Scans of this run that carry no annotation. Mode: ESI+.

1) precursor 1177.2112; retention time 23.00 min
m/e | rel. int.
296.1310 | 0.183
657.8365 | 0.232
729.7664 | 0.227
835.8557 | 0.226
951.8303 | 0.216
966.1976 | 0.405
972.6969 | 0.176
1020.8745 | 0.312
1054.0819 | 0.270
1069.7583 | 0.240
1089.3138 | 0.307
1090.2705 | 0.207
1091.8721 | 0.305
1139.0094 | 0.292
1144.3423 | 0.119
1160.6045 | 0.244
1162.2834 | 0.278
1177.2054 | 1.000

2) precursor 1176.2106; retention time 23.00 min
m/e | rel. int.
746.0535 | 0.058
827.8936 | 0.076
879.9629 | 0.054
951.2140 | 0.072
965.0286 | 0.043
1012.0943 | 0.047
1014.1619 | 0.058
1039.3022 | 0.136
1048.0170 | 0.174
1069.2383 | 0.172
1070.3163 | 0.083
1088.0582 | 0.097
1090.7925 | 1.000
1091.8644 | 0.177
1100.1423 | 0.060
1116.8812 | 0.056
1127.2035 | 0.094
1159.6603 | 0.076

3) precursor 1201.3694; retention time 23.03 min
m/e | rel. int.
459.9463 | 0.142
835.9293 | 0.313
836.9954 | 0.267
838.8126 | 0.277
839.9359 | 0.243
875.4231 | 0.208
1038.9950 | 0.310
1047.7543 | 0.169
1050.6375 | 0.137
1089.9060 | 0.144
1113.2101 | 1.000
1138.1691 | 0.177
1141.4047 | 0.486
1142.7109 | 0.279
1147.6862 | 0.150
1154.8752 | 0.151
1162.5931 | 0.147
1184.1066 | 0.402

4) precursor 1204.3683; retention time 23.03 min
m/e | rel. int.
578.4489 | 0.199
877.7687 | 0.475
975.4366 | 0.424
1004.6279 | 0.178
1068.9354 | 0.401
1071.1406 | 0.191
1087.0238 | 0.179
1089.8434 | 0.184
1113.8252 | 0.290
1115.0892 | 0.265
1116.2802 | 0.208
1130.3705 | 0.286
1144.6274 | 0.328
1165.6123 | 0.430
1180.8303 | 0.190
1185.7489 | 0.489
1187.0114 | 0.227
1193.0620 | 1.000

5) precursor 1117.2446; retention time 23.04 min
m/e | rel. int.
505.1537 | 0.037
773.0858 | 0.037
893.0923 | 0.036
906.4020 | 0.056
907.4323 | 0.067
979.1517 | 0.044
981.1104 | 0.142
994.2096 | 0.031
995.1064 | 0.091
1011.2692 | 0.371
1068.5985 | 0.059
1069.2419 | 0.379
1075.9388 | 0.060
1083.1591 | 1.000
1085.2083 | 0.147
1097.9102 | 0.031
1100.3451 | 0.121
1101.2053 | 0.268

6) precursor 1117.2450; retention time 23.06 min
m/e | rel. int.
355.1247 | 0.037
806.6859 | 0.079
867.0791 | 0.049
882.2407 | 0.037
906.4084 | 0.102
979.8242 | 0.275
980.4958 | 0.073
994.1348 | 0.454
1009.3646 | 0.212
1010.1918 | 0.413
1029.0367 | 0.050
1068.1464 | 0.377
1076.1537 | 0.038
1081.4036 | 0.411
1082.3013 | 1.000
1084.2174 | 0.235
1098.9287 | 0.098
1100.1187 | 0.398

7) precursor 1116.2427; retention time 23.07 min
m/e | rel. int.
355.2308 | 0.050
890.9973 | 0.064
905.1062 | 0.196
919.0116 | 0.057
939.8947 | 0.048
979.0469 | 0.370
993.0543 | 0.592
1008.2718 | 0.180
1009.2068 | 1.000
1028.0851 | 0.062
1066.9054 | 0.785
1067.7369 | 0.055
1080.4296 | 0.343
1081.1899 | 0.998
1082.4417 | 0.087
1083.2084 | 0.154
1097.5115 | 0.054
1099.0192 | 0.646

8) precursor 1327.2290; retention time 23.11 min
m/e | rel. int.
938.2188 | 0.024
1100.5776 | 0.047
1101.2520 | 0.109
1114.5492 | 0.027
1115.1792 | 0.078
1117.1503 | 0.034
1189.0232 | 0.381
1203.1068 | 0.062
1204.5914 | 0.040
1205.2930 | 0.169
1221.0046 | 0.209
1276.2357 | 0.143
1277.1167 | 1.000
1277.9148 | 0.046
1279.0106 | 0.029
1292.5303 | 0.127
1293.2527 | 0.666
1295.2709 | 0.027

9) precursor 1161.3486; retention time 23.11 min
m/e | rel. int.
354.9890 | 0.715
356.1815 | 0.511
357.1826 | 0.406
430.0117 | 1.000
506.6727 | 0.305
557.2544 | 0.271
705.2705 | 0.347
812.1976 | 0.386
940.0393 | 0.239
993.2721 | 0.300
1010.8969 | 0.413
1073.9956 | 0.435
1104.2760 | 0.618
1112.5967 | 0.639
1127.1429 | 0.415
1132.1199 | 0.788
1143.7869 | 0.553
1144.8663 | 0.419

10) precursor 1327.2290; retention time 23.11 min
m/e | rel. int.
1100.1156 | 0.082
1114.1455 | 0.101
1129.9431 | 0.027
1174.2778 | 0.035
1177.5564 | 0.038
1187.3898 | 0.101
1188.1882 | 0.532
1201.6321 | 0.078
1202.2809 | 0.140
1203.7042 | 0.111
1204.3101 | 0.130
1219.1809 | 0.088
1220.1526 | 0.219
1224.1091 | 0.035
1241.9360 | 0.044
1276.1193 | 1.000
1291.4797 | 0.119
1292.1912 | 0.582

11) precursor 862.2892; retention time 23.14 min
m/e | rel. int.
207.0381 | 0.071
223.0748 | 0.034
237.0626 | 1.000
281.0509 | 0.027
311.0952 | 0.149
341.0002 | 0.028
355.0640 | 0.102
369.0565 | 0.030
371.0729 | 0.108
385.0779 | 0.061
429.0560 | 0.046
445.0964 | 0.077
459.1028 | 0.064
503.1480 | 0.021
519.1015 | 0.036
533.1000 | 0.055
607.1392 | 0.066
681.1958 | 0.040

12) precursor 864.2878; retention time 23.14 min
m/e | rel. int.
163.0609 | 0.021
207.0688 | 0.022
223.0643 | 0.032
237.0798 | 1.000
238.0805 | 0.258
239.0762 | 0.230
311.0987 | 0.042

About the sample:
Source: Homo sapiens
Mass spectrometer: LTQ Velos ETD
Preparation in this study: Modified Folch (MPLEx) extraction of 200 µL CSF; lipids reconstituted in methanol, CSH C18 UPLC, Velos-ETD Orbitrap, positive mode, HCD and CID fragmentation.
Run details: method: lipidomics LC-MS/MS positive mode; clinical group: reference population (no known metabolic disease); material: cerebrospinal fluid
Dataset: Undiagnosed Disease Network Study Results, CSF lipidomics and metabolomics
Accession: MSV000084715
